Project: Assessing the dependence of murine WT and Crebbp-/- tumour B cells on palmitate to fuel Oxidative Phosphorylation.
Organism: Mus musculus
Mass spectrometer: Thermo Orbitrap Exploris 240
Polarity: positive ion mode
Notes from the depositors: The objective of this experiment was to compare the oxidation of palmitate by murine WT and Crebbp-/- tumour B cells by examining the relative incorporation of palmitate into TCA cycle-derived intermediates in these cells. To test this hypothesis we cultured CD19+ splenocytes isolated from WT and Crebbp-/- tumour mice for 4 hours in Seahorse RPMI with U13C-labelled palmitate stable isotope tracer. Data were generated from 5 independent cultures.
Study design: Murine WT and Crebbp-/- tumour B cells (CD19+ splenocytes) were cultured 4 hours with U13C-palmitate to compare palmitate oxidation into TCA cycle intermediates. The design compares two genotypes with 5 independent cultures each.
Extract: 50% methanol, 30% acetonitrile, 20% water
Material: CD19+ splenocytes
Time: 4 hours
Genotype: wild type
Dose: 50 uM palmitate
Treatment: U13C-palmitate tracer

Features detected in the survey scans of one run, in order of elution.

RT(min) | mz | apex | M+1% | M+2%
8.92 | 122.006 | 6.5e4 | - | -
8.92 | 234.085 | 5.8e4 | - | -
8.94 | 161.107 | 6.1e5 | - | -
8.94 | 405.200 | 5.5e5 | - | -
8.94 | 511.733 | 3.5e5 | - | -
8.94 | 123.040 | 2.6e5 | - | -
8.94 | 241.049 | 2.0e5 | - | -
8.94 | 290.035 | 8.6e4 | - | -
8.94 | 263.013 | 8.5e4 | - | -
8.94 | 263.031 | 6.5e4 | - | -
8.94 | 212.078 | 6.0e4 | - | -
8.95 | 118.086 | 7.0e5 | - | -
8.95 | 263.146 | 1.7e5 | - | -
8.95 | 96.957 | 5.0e4 | - | -
8.97 | 582.273 | 2.1e5 | 24 | -
8.97 | 503.230 | 1.1e5 | - | -
8.97 | 445.154 | 4.5e4 | - | -
8.98 | 193.095 | 1.3e5 | - | -
8.98 | 450.019 | 1.0e5 | - | -
8.98 | 252.049 | 7.8e4 | - | -
8.98 | 616.288 | 7.3e4 | - | -
8.98 | 407.193 | 6.2e4 | - | -
8.98 | 357.123 | 4.8e4 | - | -
8.98 | 211.169 | 4.6e4 | - | -
9.00 | 234.069 | 5.1e4 | - | -
9.00 | 199.108 | 4.7e4 | - | -
9.00 | 175.133 | 4.5e4 | - | -
9.02 | 164.008 | 6.5e5 | - | -
9.02 | 186.124 | 6.4e5 | - | -
9.02 | 215.094 | 2.4e5 | - | -
9.02 | 212.052 | 8.1e4 | - | -
9.02 | 112.076 | 5.1e4 | - | -
9.02 | 394.189 | 4.5e4 | - | -
9.03 | 164.143 | 3.4e5 | - | -
9.03 | 185.990 | 2.8e5 | - | -
9.03 | 397.078 | 8.1e4 | - | -
9.03 | 453.074 | 7.5e4 | - | -
9.03 | 207.972 | 6.6e4 | - | -
9.03 | 427.154 | 6.0e4 | - | -
9.03 | 240.171 | 4.8e4 | - | -
9.05 | 399.145 | 5.7e5 | 17 | -
9.05 | 461.139 | 2.7e5 | 15 | 16
9.05 | 241.986 | 1.2e5 | - | -
9.05 | 391.061 | 6.0e4 | - | -
9.05 | 447.170 | 5.4e4 | - | -
9.05 | 348.991 | 5.2e4 | - | -
9.06 | 375.096 | 3.5e5 | 13 | -
9.06 | 468.028 | 1.1e5 | - | -
9.06 | 326.997 | 7.6e4 | - | -
9.06 | 482.217 | 6.0e4 | - | -
9.06 | 342.974 | 5.5e4 | - | -
9.06 | 100.078 | 5.0e4 | - | -
9.06 | 314.179 | 5.0e4 | - | -
9.06 | 413.081 | 4.7e4 | - | -
9.06 | 386.976 | 4.5e4 | - | -
9.08 | 305.027 | 8.6e5 | 7 | -
9.08 | 494.134 | 4.2e5 | 15 | -
9.08 | 220.004 | 3.0e5 | - | -
9.08 | 656.253 | 2.9e5 | 30 | 17
9.08 | 516.115 | 2.3e5 | - | -
9.08 | 587.066 | 1.9e5 | - | -
9.08 | 431.092 | 1.8e5 | - | -
9.08 | 706.103 | 1.7e5 | - | -
9.08 | 488.003 | 1.3e5 | - | -
9.08 | 587.053 | 1.2e5 | - | -
9.08 | 305.015 | 1.1e5 | - | -
9.08 | 564.202 | 1.1e5 | - | -
9.08 | 657.136 | 1.0e5 | - | -
9.08 | 320.993 | 9.5e4 | - | -
9.08 | 462.012 | 9.5e4 | - | -
9.08 | 728.086 | 7.7e4 | - | -
9.08 | 554.100 | 6.2e4 | - | -
9.08 | 586.184 | 5.8e4 | - | -
9.08 | 383.205 | 5.7e4 | - | -
9.08 | 851.094 | 5.5e4 | - | -
9.08 | 285.148 | 4.9e4 | - | -
9.09 | 164.008 | 7.7e5 | - | -
9.09 | 565.084 | 4.7e5 | 11 | -
9.09 | 446.047 | 4.1e5 | - | -
9.09 | 343.012 | 3.8e5 | - | -
9.09 | 466.021 | 2.9e5 | - | -
9.09 | 635.153 | 2.1e5 | - | -
9.09 | 446.034 | 1.6e5 | - | -
9.09 | 221.000 | 1.2e5 | - | -
9.09 | 710.075 | 1.2e5 | - | -
9.09 | 607.041 | 1.1e5 | - | -
9.09 | 589.030 | 7.6e4 | - | -
9.09 | 212.138 | 7.4e4 | - | -
9.09 | 847.123 | 5.8e4 | - | -
9.09 | 144.031 | 4.8e4 | - | -
9.09 | 552.575 | 4.8e4 | - | -
9.09 | 732.058 | 4.6e4 | - | -
9.11 | 327.009 | 2.8e5 | - | -
9.11 | 569.056 | 2.4e5 | - | -
9.11 | 205.022 | 1.8e5 | - | -
9.11 | 364.994 | 1.7e5 | - | -
9.11 | 395.161 | 7.8e4 | - | -
9.11 | 375.084 | 7.3e4 | - | -
9.11 | 468.017 | 6.5e4 | - | -
9.11 | 179.982 | 5.4e4 | - | -
9.11 | 776.172 | 5.3e4 | - | -
9.11 | 516.103 | 5.1e4 | - | -
9.12 | 246.049 | 4.9e4 | - | -
9.12 | 347.229 | 4.6e4 | - | -
9.14 | 143.030 | 1.0e5 | - | -
9.14 | 182.084 | 5.1e4 | - | -
9.15 | 559.158 | 5.4e5 | 14 | -
9.15 | 215.094 | 2.1e5 | - | -
9.15 | 519.179 | 1.4e5 | - | -
9.15 | 637.136 | 8.9e4 | - | -
9.15 | 591.038 | 7.1e4 | - | -
9.15 | 425.363 | 5.3e4 | - | -
9.15 | 545.987 | 5.1e4 | - | -
9.15 | 187.096 | 4.8e4 | - | -
9.15 | 570.059 | 4.6e4 | - | -
9.17 | 639.125 | 3.9e5 | 21 | -
9.17 | 422.979 | 1.5e5 | - | -
9.17 | 283.967 | 1.0e5 | - | -
9.17 | 473.073 | 9.7e4 | - | -
9.17 | 229.199 | 6.7e4 | - | -
9.17 | 479.909 | 5.8e4 | - | -
9.17 | 308.197 | 5.4e4 | - | -
9.19 | 299.970 | 1.6e5 | - | -
9.19 | 401.918 | 1.5e5 | - | -
9.19 | 136.062 | 1.4e5 | - | -
9.19 | 457.927 | 1.3e5 | - | -
9.19 | 261.985 | 8.9e4 | - | -
9.20 | 122.097 | 3.1e5 | 10 | -
9.20 | 379.937 | 2.5e5 | - | -
9.20 | 502.945 | 1.0e5 | - | -
9.20 | 670.991 | 5.9e4 | - | -
9.22 | 147.092 | 2.3e5 | - | -
9.22 | 481.885 | 1.9e5 | - | -
9.22 | 599.836 | 8.8e4 | - | -
9.22 | 240.003 | 5.9e4 | - | -
9.22 | 655.857 | 5.8e4 | - | -
9.23 | 459.903 | 6.4e5 | 5 | -
9.25 | 392.915 | 9.2e4 | - | -
9.25 | 476.827 | 7.0e4 | - | -
9.25 | 626.816 | 5.9e4 | - | -
9.25 | 175.133 | 5.0e4 | - | -
9.26 | 654.771 | 2.0e5 | - | -
9.26 | 605.895 | 6.4e4 | - | -
9.26 | 727.819 | 4.9e4 | - | -
9.26 | 671.797 | 4.5e4 | - | -
9.28 | 161.107 | 5.8e5 | - | -
9.28 | 573.820 | 1.2e5 | - | -
9.28 | 528.839 | 1.1e5 | - | -
9.28 | 98.984 | 9.1e4 | - | -
9.28 | 507.918 | 7.6e4 | - | -
9.28 | 120.966 | 7.1e4 | - | -
9.28 | 653.787 | 6.5e4 | - | -
9.28 | 294.938 | 6.1e4 | - | -
9.28 | 311.965 | 5.8e4 | - | -
9.29 | 433.887 | 6.5e5 | 6 | -
9.29 | 531.864 | 1.7e5 | - | -
9.29 | 196.961 | 1.6e5 | - | -
9.29 | 540.834 | 8.9e4 | - | -
9.29 | 409.941 | 7.3e4 | - | -
9.29 | 612.814 | 6.9e4 | - | -
9.29 | 658.742 | 6.5e4 | - | -
9.29 | 490.892 | 5.8e4 | - | -
9.29 | 100.078 | 5.2e4 | - | -
9.31 | 438.843 | 8.1e5 | 5 | 3
9.31 | 336.894 | 5.8e5 | - | -
9.31 | 514.838 | 2.1e5 | - | -
9.31 | 400.901 | 1.1e5 | - | -
9.31 | 116.011 | 9.4e4 | - | -
9.31 | 416.882 | 7.7e4 | - | -
9.31 | 415.885 | 7.1e4 | - | -
9.32 | 353.921 | 2.0e5 | - | -
9.34 | 414.897 | 1.0e5 | - | -
9.34 | 556.794 | 9.6e4 | - | -
9.34 | 256.928 | 4.9e4 | - | -
9.36 | 460.825 | 1.5e5 | - | -
9.37 | 324.059 | 8.9e4 | - | -
9.37 | 634.797 | 6.1e4 | - | -
9.37 | 165.147 | 5.2e4 | - | -
9.37 | 316.908 | 4.5e4 | - | -
9.39 | 447.068 | 2.7e5 | 16 | -
9.39 | 629.841 | 1.2e5 | - | -
9.39 | 215.094 | 1.2e5 | - | -
9.40 | 74.096 | 1.8e5 | - | -
9.40 | 454.817 | 6.3e4 | - | -
9.40 | 493.854 | 4.6e4 | - | -
9.42 | 218.943 | 8.5e4 | - | -
9.43 | 414.884 | 4.9e5 | - | -
9.43 | 627.949 | 1.6e5 | 14 | -
9.43 | 631.150 | 9.7e4 | - | -
9.43 | 536.819 | 9.5e4 | - | -
9.43 | 554.818 | 7.0e4 | - | -
9.43 | 212.110 | 5.6e4 | - | -
9.45 | 649.930 | 1.1e5 | - | -
9.46 | 578.776 | 1.1e5 | - | -
9.46 | 676.753 | 9.5e4 | - | -
9.46 | 396.861 | 6.6e4 | - | -
9.48 | 338.902 | 9.0e4 | - | -
9.50 | 430.862 | 1.9e5 | - | -
9.50 | 558.802 | 4.8e4 | - | -
9.51 | 118.086 | 6.9e5 | - | -
9.51 | 436.866 | 1.5e5 | - | -
9.51 | 498.809 | 6.7e4 | - | -
9.54 | 436.879 | 7.9e4 | - | -
9.54 | 416.873 | 5.3e4 | - | -
9.56 | 358.876 | 2.7e5 | - | -
9.57 | 419.316 | 6.1e4 | - | -
9.57 | 199.133 | 4.8e4 | - | -
9.60 | 584.089 | 3.9e5 | 30 | 17
9.62 | 405.010 | 1.8e5 | - | -
9.62 | 589.045 | 1.1e5 | - | -
9.62 | 277.199 | 9.1e4 | - | -
9.62 | 338.342 | 8.5e4 | - | -
9.62 | 665.040 | 6.6e4 | - | -
9.62 | 526.432 | 4.9e4 | - | -
9.64 | 460.868 | 4.7e4 | - | -
9.65 | 373.912 | 6.9e4 | - | -
9.67 | 118.086 | 6.7e5 | - | -
9.67 | 212.103 | 2.6e5 | - | -
9.67 | 302.139 | 5.3e4 | - | -
9.68 | 332.885 | 5.6e4 | - | -
9.68 | 570.795 | 4.8e4 | - | -
9.70 | 456.841 | 7.6e4 | - | -
9.70 | 418.843 | 4.9e4 | - | -
9.73 | 380.858 | 1.7e5 | - | -
9.73 | 357.934 | 1.7e5 | - | -
9.73 | 569.964 | 6.6e4 | - | -
9.76 | 215.094 | 1.8e5 | 14 | -
9.77 | 364.065 | 1.1e5 | - | -
9.77 | 212.052 | 6.3e4 | - | -
9.79 | 194.085 | 8.0e5 | - | -
9.81 | 212.088 | 4.0e5 | - | -
9.81 | 458.861 | 5.3e4 | - | -
9.82 | 527.996 | 1.2e5 | - | -
9.82 | 452.844 | 7.4e4 | - | -
9.82 | 426.991 | 4.8e4 | - | -
9.84 | 242.642 | 5.0e5 | 22 | -
9.87 | 215.094 | 1.7e5 | - | -
9.87 | 478.835 | 1.3e5 | - | -
9.87 | 259.957 | 8.7e4 | - | -
9.87 | 212.109 | 8.0e4 | - | -
9.88 | 118.086 | 6.8e5 | - | -
9.88 | 422.036 | 1.2e5 | - | -
9.88 | 549.990 | 7.6e4 | - | -
9.91 | 240.925 | 1.4e5 | - | -
9.96 | 275.935 | 9.6e4 | - | -
9.96 | 500.817 | 5.1e4 | - | -
9.96 | 277.968 | 4.9e4 | - | -
9.96 | 220.115 | 4.6e4 | - | -
9.98 | 489.998 | 9.3e4 | - | -
9.99 | 263.087 | 5.0e4 | - | -
10.01 | 452.013 | 1.3e5 | - | -
10.01 | 300.984 | 8.9e4 | - | -
10.01 | 591.946 | 7.8e4 | - | -
10.01 | 458.848 | 5.9e4 | - | -
10.01 | 354.867 | 5.1e4 | - | -
10.02 | 201.112 | 5.2e4 | - | -
10.02 | 225.123 | 4.8e4 | - | -
10.02 | 240.123 | 4.5e4 | - | -
10.04 | 199.128 | 9.8e4 | 26 | -
10.04 | 175.133 | 5.2e4 | - | -
10.04 | 576.799 | 4.6e4 | - | -
10.08 | 332.054 | 1.8e5 | - | -
10.12 | 291.082 | 2.1e5 | - | -
10.12 | 313.064 | 9.2e4 | - | -
10.12 | 134.045 | 5.5e4 | - | -
10.13 | 118.086 | 7.1e5 | - | -
10.13 | 212.088 | 4.1e5 | - | -
10.13 | 290.072 | 4.8e4 | - | -
10.15 | 265.112 | 8.4e4 | - | -
10.16 | 212.105 | 1.2e5 | - | -
10.16 | 103.087 | 9.7e4 | - | -
10.18 | 238.038 | 1.1e5 | - | -
10.19 | 182.190 | 4.7e4 | - | -
10.21 | 161.107 | 5.2e5 | - | -
10.21 | 379.916 | 8.2e4 | - | -
10.22 | 223.116 | 4.9e4 | - | -
10.22 | 746.099 | 4.7e4 | - | -
10.24 | 194.085 | 7.8e5 | - | -
10.24 | 185.112 | 1.1e5 | - | -
10.24 | 206.152 | 6.0e4 | - | -
10.26 | 118.086 | 6.8e5 | - | -
10.26 | 613.159 | 1.2e5 | 27 | -
10.26 | 139.050 | 4.5e4 | - | -
10.27 | 212.109 | 7.0e4 | - | -
10.27 | 430.019 | 5.0e4 | - | -
10.29 | 212.082 | 7.6e4 | - | -
10.32 | 559.158 | 1.1e5 | - | -
10.32 | 212.138 | 7.6e4 | - | -
10.33 | 329.005 | 9.5e4 | - | -
10.35 | 215.094 | 1.8e5 | - | -
10.38 | 142.939 | 9.9e4 | - | -
10.38 | 278.910 | 7.2e4 | - | -
10.38 | 452.002 | 5.6e4 | - | -
10.40 | 354.027 | 8.6e4 | - | -
10.41 | 262.898 | 6.3e4 | - | -
10.44 | 194.085 | 8.7e5 | - | -
10.44 | 198.120 | 3.0e5 | - | -
10.46 | 206.117 | 9.2e4 | - | -
10.52 | 198.622 | 7.5e4 | - | -
10.54 | 410.031 | 1.2e5 | - | -
10.54 | 486.281 | 7.8e4 | - | -
10.54 | 549.978 | 5.3e4 | - | -
10.55 | 203.150 | 2.2e5 | - | -
10.57 | 508.003 | 3.2e5 | - | -
10.62 | 570.999 | 5.5e4 | - | -
10.65 | 262.907 | 1.5e5 | - | -
10.68 | 218.984 | 1.3e5 | - | -
10.68 | 444.032 | 7.2e4 | - | -
10.68 | 297.917 | 5.0e4 | - | -
10.73 | 529.985 | 8.6e4 | - | -
10.73 | 212.110 | 6.4e4 | - | -
10.75 | 247.094 | 6.1e4 | - | -
10.76 | 118.086 | 7.5e5 | - | -
10.76 | 172.150 | 6.3e4 | - | -
10.76 | 529.973 | 5.7e4 | - | -
10.84 | 212.089 | 4.2e5 | - | -
10.84 | 300.892 | 9.4e4 | - | -
10.87 | 215.094 | 1.8e5 | - | -
10.87 | 179.064 | 4.9e4 | - | -
10.89 | 100.078 | 5.4e4 | - | -
10.94 | 142.948 | 2.4e5 | - | -
10.97 | 118.086 | 6.4e5 | - | -
10.97 | 298.187 | 6.0e4 | - | -
10.98 | 194.085 | 8.5e5 | - | -
10.98 | 303.921 | 5.3e4 | - | -
11.00 | 189.160 | 5.3e5 | 9 | -
11.03 | 179.128 | 6.4e4 | - | -
11.05 | 212.089 | 3.4e5 | - | -
11.06 | 185.128 | 4.7e4 | - | -
11.08 | 369.250 | 5.9e4 | - | -
11.10 | 179.128 | 1.1e5 | - | -
11.11 | 357.250 | 1.6e5 | 24 | -
11.13 | 215.094 | 1.5e5 | - | -
11.13 | 473.995 | 6.1e4 | - | -
11.13 | 177.958 | 5.8e4 | - | -
11.14 | 714.643 | 6.7e4 | - | -
11.16 | 118.086 | 7.3e5 | - | -
11.17 | 194.085 | 8.7e5 | - | -
11.17 | 196.080 | 5.1e4 | - | -
11.19 | 212.054 | 5.2e4 | - | -
11.21 | 543.142 | 8.1e4 | - | -
11.22 | 714.811 | 6.2e4 | - | -
11.24 | 203.007 | 2.7e5 | - | -
11.24 | 215.094 | 1.8e5 | - | -
11.24 | 598.068 | 7.4e4 | - | -
11.25 | 212.090 | 3.9e5 | - | -
11.25 | 205.004 | 5.7e4 | - | -
11.29 | 194.085 | 8.4e5 | - | -
11.29 | 243.158 | 6.3e4 | - | -
11.30 | 212.110 | 4.5e4 | - | -
11.34 | 281.939 | 7.5e4 | - | -
11.42 | 212.088 | 4.0e5 | - | -
11.42 | 133.097 | 1.1e5 | - | -
11.43 | 212.137 | 6.7e4 | - | -
11.45 | 315.159 | 3.8e5 | - | -
11.45 | 714.726 | 5.9e4 | - | -
11.50 | 332.041 | 7.5e4 | - | -
11.51 | 175.133 | 5.7e4 | - | -
11.54 | 382.201 | 1.9e5 | - | -
11.54 | 201.973 | 1.3e5 | - | -
11.58 | 194.085 | 8.5e5 | - | -
11.58 | 118.086 | 6.2e5 | - | -
11.58 | 243.134 | 4.8e4 | - | -
11.59 | 354.036 | 2.0e5 | - | -
11.61 | 239.149 | 4.5e4 | - | -
11.64 | 261.121 | 7.2e4 | - | -
11.64 | 714.644 | 5.6e4 | - | -
11.64 | 124.041 | 4.9e4 | - | -
11.67 | 424.187 | 9.7e4 | - | -
11.71 | 227.139 | 5.1e4 | - | -
11.74 | 212.089 | 4.1e5 | - | -
11.80 | 255.098 | 1.2e5 | - | -
11.82 | 220.926 | 9.1e4 | - | -
11.83 | 194.085 | 8.0e5 | - | -
11.83 | 511.980 | 5.4e4 | - | -
11.91 | 246.181 | 8.3e5 | 15 | -
11.91 | 186.124 | 4.6e5 | - | -
11.91 | 204.007 | 4.9e4 | - | -
11.98 | 194.085 | 8.7e5 | - | -
11.98 | 212.138 | 7.9e4 | - | -
12.06 | 118.086 | 6.3e5 | - | -
12.06 | 212.088 | 3.7e5 | - | -
12.06 | 316.162 | 5.3e4 | - | -
12.06 | 292.643 | 4.6e4 | - | -
12.08 | 383.205 | 4.7e4 | - | -
12.09 | 343.165 | 1.2e5 | - | -
12.11 | 186.124 | 3.9e5 | - | -
12.11 | 223.955 | 6.5e4 | - | -
12.12 | 215.094 | 1.7e5 | - | -
12.14 | 212.053 | 6.0e4 | - | -
12.16 | 100.078 | 5.3e4 | - | -
12.17 | 90.091 | 4.8e5 | - | -
12.17 | 212.108 | 8.4e4 | - | -
12.20 | 423.183 | 5.5e5 | - | -
12.22 | 147.113 | 2.7e5 | - | -
12.22 | 358.201 | 2.0e5 | 15 | -
12.22 | 84.081 | 8.5e4 | - | -
12.22 | 407.193 | 5.8e4 | - | -
12.27 | 194.085 | 9.4e5 | - | -
12.27 | 118.086 | 6.6e5 | - | -
